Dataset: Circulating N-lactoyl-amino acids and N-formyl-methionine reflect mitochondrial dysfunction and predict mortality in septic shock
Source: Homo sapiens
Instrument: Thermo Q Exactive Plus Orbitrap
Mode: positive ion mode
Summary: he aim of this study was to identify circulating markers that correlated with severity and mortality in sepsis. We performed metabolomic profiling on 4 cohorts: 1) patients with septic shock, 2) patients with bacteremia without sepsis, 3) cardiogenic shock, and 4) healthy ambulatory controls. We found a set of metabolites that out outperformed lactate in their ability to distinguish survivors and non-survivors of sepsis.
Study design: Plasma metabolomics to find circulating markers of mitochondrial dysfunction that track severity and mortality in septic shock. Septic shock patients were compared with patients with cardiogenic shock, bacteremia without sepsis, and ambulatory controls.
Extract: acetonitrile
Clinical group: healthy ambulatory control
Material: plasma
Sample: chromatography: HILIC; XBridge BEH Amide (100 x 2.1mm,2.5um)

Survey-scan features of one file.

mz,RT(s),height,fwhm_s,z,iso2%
260.059,150,1.3e5,14,-,-
506.264,150,1.1e5,11,1,-
180.974,150,1.1e5,11,-,-
129.102,150,7.2e4,9,-,-
284.139,150,7.0e4,14,-,-
490.291,151,3.8e5,14,1,-
213.079,151,1.8e5,14,-,-
687.185,151,7.2e4,7,-,-
215.076,152,5.7e4,12,-,-
167.079,154,2.4e5,9,1,-
189.038,154,5.7e4,11,-,-
315.018,154,5.6e4,12,-,-
235.061,154,4.6e4,14,-,-
283.140,154,4.1e4,14,-,-
150.058,155,3.2e5,5,-,-
359.124,155,1.4e5,40,1,-
562.348,155,6.2e4,19,-,-
288.088,155,6.0e4,38,-,-
211.020,155,5.0e4,10,-,-
375.098,155,4.5e4,20,-,-
336.999,155,4.2e4,10,-,-
140.068,156,1.1e5,14,-,-
265.116,156,8.3e4,39,-,-
122.069,156,6.6e4,9,-,-
312.217,157,7.3e5,24,1,-
102.066,157,5.5e5,11,-,-
191.017,157,3.1e5,10,-,-
237.038,157,1.3e5,11,-,-
234.043,157,8.5e4,15,-,-
140.071,157,8.3e4,10,-,-
111.020,157,4.9e4,11,-,-
90.037,157,4.5e4,15,-,-
150.058,159,5.6e5,10,-,-
188.014,159,1.5e5,10,-,-
336.217,159,1.3e5,21,-,-
85.028,159,9.8e4,5,-,-
105.037,159,9.1e4,15,-,-
550.290,159,6.3e4,29,1,-
326.196,159,5.3e4,23,-,-
169.035,159,4.8e4,14,-,-
305.007,159,4.8e4,15,-,-
132.048,159,4.3e4,12,-,-
86.060,160,6.0e5,14,1,-
199.083,160,5.6e5,14,1,-
221.065,160,3.5e5,12,1,-
113.071,160,1.5e5,11,-,-
211.119,160,8.9e4,12,-,-
533.325,160,5.7e4,29,-,-
174.091,161,7.6e4,10,-,-
154.086,161,6.5e4,16,-,-
208.112,162,7.4e4,10,-,-
167.093,164,3.5e5,13,1,-
267.078,164,1.3e5,13,-,-
85.028,164,1.1e5,6,-,-
74.096,165,3.5e5,61,-,-
186.113,165,2.1e5,14,1,-
245.096,165,9.7e4,10,1,-
572.289,165,6.9e4,31,-,-
158.081,165,4.8e4,14,-,-
402.300,165,4.5e4,11,-,-
283.051,165,4.4e4,13,-,-
128.954,166,2.1e5,19,-,-
142.061,166,1.7e5,13,-,-
332.183,166,6.2e4,19,-,-
272.169,166,4.2e4,28,-,-
128.082,167,4.5e5,10,1,-
204.134,167,8.4e4,10,-,-
144.928,167,8.3e4,18,-,-
123.941,167,4.7e4,35,-,-
524.074,167,4.5e4,30,-,-
199.108,169,3.3e5,14,1,-
146.081,169,3.2e5,11,-,-
154.097,169,1.6e5,11,-,-
107.967,169,1.5e5,35,-,-
358.259,169,1.3e5,29,-,-
212.103,169,7.9e4,11,-,-
153.058,169,6.1e4,11,-,-
248.168,169,5.1e4,23,-,-
291.214,169,4.3e4,20,-,-
300.217,170,3.4e5,21,1,-
291.253,170,9.8e4,20,-,-
198.062,170,8.4e4,11,-,-
235.119,170,7.8e4,14,-,-
284.062,170,6.7e4,25,-,-
234.085,170,6.7e4,13,-,-
189.056,170,6.2e4,11,-,-
450.321,171,1.4e5,31,-,-
167.074,171,1.3e5,9,-,-
85.028,171,1.2e5,11,-,-
290.230,171,6.5e4,20,-,-
137.046,171,6.4e4,11,-,-
183.074,171,5.0e4,10,-,-
271.165,172,2.7e5,29,-,-
132.987,172,2.7e5,15,-,-
135.997,172,1.6e5,11,-,-
140.082,172,1.3e5,18,-,-
310.187,172,5.4e4,25,-,-
534.316,174,2.8e5,30,-,-
240.003,174,1.3e5,19,-,-
432.311,174,9.9e4,31,1,-
